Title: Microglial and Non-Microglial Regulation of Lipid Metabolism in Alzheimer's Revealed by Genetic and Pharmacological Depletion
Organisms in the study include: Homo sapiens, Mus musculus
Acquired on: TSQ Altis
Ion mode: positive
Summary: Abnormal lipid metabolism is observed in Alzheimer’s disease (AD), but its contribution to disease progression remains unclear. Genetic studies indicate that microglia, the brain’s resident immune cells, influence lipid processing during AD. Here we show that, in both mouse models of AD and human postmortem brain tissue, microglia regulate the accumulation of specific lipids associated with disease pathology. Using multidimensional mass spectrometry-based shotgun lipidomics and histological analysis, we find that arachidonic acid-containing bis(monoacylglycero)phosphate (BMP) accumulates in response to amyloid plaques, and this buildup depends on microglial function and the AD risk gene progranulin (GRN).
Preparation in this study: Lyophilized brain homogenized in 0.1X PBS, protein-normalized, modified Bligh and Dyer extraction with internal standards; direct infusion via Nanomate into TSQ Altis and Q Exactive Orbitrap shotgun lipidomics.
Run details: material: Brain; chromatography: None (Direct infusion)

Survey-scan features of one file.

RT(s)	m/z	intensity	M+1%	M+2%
3	556.5	4.7e5	-	-
3	593.0	1.0e6	-	-
3	735.1	5.3e5	-	-
4	823.8	4.7e5	-	-
4	585.7	6.0e5	-	-
4	809.1	5.4e5	-	-
5	915.8	4.9e5	-	-
5	834.9	4.9e5	-	-
5	651.2	8.1e5	-	-
5	635.4	6.7e5	-	-
5	931.9	4.7e5	-	-
6	749.2	9.3e5	-	-
6	803.1	6.1e5	-	-
7	762.3	6.1e5	-	-
7	758.1	5.5e5	-	-
7	752.4	8.6e5	-	-
7	610.9	6.2e5	-	-
7	890.5	5.0e5	-	-
8	584.8	5.2e5	-	-
8	783.8	5.0e5	-	-
8	648.8	4.9e5	-	-
8	729.7	4.8e5	-	-
8	711.1	9.8e5	-	-
8	595.6	7.4e5	-	-
8	552.4	5.5e5	-	-
8	566.7	5.3e5	-	-
8	991.7	4.7e5	-	-
9	567.1	7.4e5	-	-
9	845.8	5.4e5	-	-
9	557.0	5.4e5	-	-
9	967.7	5.2e5	-	-
9	743.9	4.6e5	-	-
9	708.5	8.1e5	-	-
9	968.5	6.7e5	70	-
9	967.3	5.6e5	-	-
9	639.7	5.1e5	-	-
9	827.5	4.6e5	-	-
9	610.4	4.6e5	-	-
10	718.6	5.4e5	-	-
10	531.9	5.2e5	-	-
